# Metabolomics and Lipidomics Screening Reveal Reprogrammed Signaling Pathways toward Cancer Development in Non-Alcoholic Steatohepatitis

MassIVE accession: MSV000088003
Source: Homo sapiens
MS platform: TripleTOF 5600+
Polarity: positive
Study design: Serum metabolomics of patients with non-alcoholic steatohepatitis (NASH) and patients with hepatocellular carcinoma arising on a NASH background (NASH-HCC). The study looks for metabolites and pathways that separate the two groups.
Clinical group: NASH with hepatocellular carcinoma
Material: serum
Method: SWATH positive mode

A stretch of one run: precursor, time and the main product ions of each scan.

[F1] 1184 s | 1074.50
546.3567:43
562.3383:100
563.3334:35
1054.6975:37
1056.5082:45
1061.5426:42
1065.4932:37
1065.5935:42
1066.6417:37
1068.9084:42

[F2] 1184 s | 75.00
53.0024:9
53.0375:4
55.0559:7
57.0360:4
59.0501:100
60.0476:10
60.0805:3
61.0313:9
69.0456:17
72.0440:3

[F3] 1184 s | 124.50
58.0653:85
59.0500:51
59.0710:28
65.0383:43
72.0794:37
73.0645:32
77.0394:20
118.0863:100
119.0878:21
121.0273:41

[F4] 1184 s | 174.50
77.0365:18
117.0638:16
135.0437:29
135.1042:21
149.0238:51
153.0777:16
158.0964:36
158.1528:100
162.1154:18
170.0953:22

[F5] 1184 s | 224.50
121.0289:15
145.0983:15
149.0227:100
177.1274:18
205.1596:67
206.1622:18
207.1709:15
219.1738:27
220.1844:29
222.1142:18

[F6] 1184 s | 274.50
57.0708:4
74.0969:7
121.0294:4
149.0242:100
150.0273:17
201.0468:2
205.0869:6
256.3029:4

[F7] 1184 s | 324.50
147.0805:35
181.0837:25
186.2216:65
277.2148:24
281.2487:28
297.2463:25
300.3519:100
301.1393:57
304.2976:59
317.1108:68

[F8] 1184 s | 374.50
149.0229:90
329.2465:43
331.2634:57
349.2782:42
355.0731:40
355.2697:45
357.2790:45
358.3651:43
368.3142:31
371.2916:100

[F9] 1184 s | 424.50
185.1174:55
371.2916:70
387.3184:60
389.3263:68
401.3098:100
403.3186:72
413.3369:93
414.3530:58
419.3160:87
421.3307:88

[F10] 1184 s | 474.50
341.0188:52
411.3174:59
429.3368:70
445.1167:51
445.3313:78
447.3462:100
457.2425:54
461.3298:99
463.3393:95
465.3542:53

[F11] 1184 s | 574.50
503.2538:24
519.4016:20
550.6277:19
562.3257:100
563.3326:42
564.3282:19
567.3275:72
568.3290:28
569.3257:16
571.3372:17

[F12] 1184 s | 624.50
355.0699:27
610.1845:37
611.1810:28
611.3596:100
612.1791:18
612.3591:36
613.3563:22
615.4326:32
617.4416:49
619.4653:45

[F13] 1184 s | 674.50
157.1225:12
639.4649:11
655.3820:43
656.3696:12
656.4919:100
657.4987:47
658.4957:14
661.4387:20
663.4086:11
664.4310:8

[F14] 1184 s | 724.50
184.0742:91
701.4068:11
701.5735:12
702.4238:7
702.5737:8
703.5782:100
704.5823:46
705.5852:11
715.4507:12
722.5076:39

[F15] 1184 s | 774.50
184.0736:100
751.5406:29
756.5516:60
757.5646:30
758.2186:30
758.5551:29
760.2366:26
766.5329:66
767.5430:53
768.5275:54

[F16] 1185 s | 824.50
184.0744:45
803.5177:52
804.0232:42
805.5347:46
806.5597:75
807.5801:49
810.5433:83
811.5390:58
818.5117:91
820.5927:100

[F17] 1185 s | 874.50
562.3239:60
855.5216:48
857.5337:54
861.5253:53
864.6227:68
866.4915:49
868.5013:61
869.5649:100
870.5595:53
871.5230:50

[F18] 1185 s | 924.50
562.3239:89
627.5345:62
902.0477:97
902.5480:72
908.2332:59
912.4999:75
914.5976:81
920.5381:68
922.0095:88
922.6721:100

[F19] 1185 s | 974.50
546.3616:82
562.3276:100
950.9886:49
956.5369:51
956.6517:55
957.5955:76
967.6724:60
968.0703:55
969.5604:69
972.4426:46

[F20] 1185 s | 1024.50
546.3495:64
562.3273:100
563.3311:40
564.3369:35
1001.5514:29
1007.6166:28
1010.6301:49
1011.7298:26
1019.6398:39
1022.6234:26

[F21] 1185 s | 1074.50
546.3608:40
562.3267:100
563.3345:65
1053.5715:39
1054.7612:36
1061.6573:75
1062.6448:71
1063.6531:60
1068.9596:33
1070.6603:49

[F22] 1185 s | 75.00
51.0231:4
53.0010:17
53.0378:4
56.0470:5
58.8706:7
59.0485:100
60.0513:11
60.0797:6
69.0434:13
73.0619:4

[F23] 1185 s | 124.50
58.0645:60
59.0481:48
59.0715:19
65.0374:44
73.0639:16
77.0374:15
81.0678:16
93.0553:16
118.0853:100
121.0281:35

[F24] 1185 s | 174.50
73.0640:14
91.0540:13
102.0899:14
121.0293:22
135.0416:17
149.0235:58
158.1532:100
159.1561:16
163.0395:20
170.0974:15

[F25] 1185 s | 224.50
91.0529:15
119.0868:15
145.1014:15
149.0241:100
159.0701:19
205.1593:77
206.1659:16
217.1088:18
219.1759:22
220.1859:27

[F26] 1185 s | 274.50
57.0698:4
74.0963:7
121.0275:4
149.0231:100
150.0259:10
205.0859:7
256.2996:4

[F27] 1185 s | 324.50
147.0809:45
181.0856:31
186.2210:32
281.2420:34
300.3523:100
301.1380:46
302.1420:27
304.2979:80
310.3076:38
317.1154:73

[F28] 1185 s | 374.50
149.0235:100
163.0750:38
331.2631:46
337.2629:25
343.2680:25
349.2809:27
355.0732:40
357.2333:25
358.3685:50
371.2904:61

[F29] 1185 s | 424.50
347.3124:66
375.3055:59
391.2908:80
401.3042:86
403.3195:72
405.3324:70
411.3230:85
413.3452:71
419.3159:62
421.3235:100

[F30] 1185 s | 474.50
341.0226:50
413.3380:50
429.3380:65
431.3484:52
445.1243:52
445.3334:84
447.3467:85
461.3217:98
463.3422:100
465.3614:79
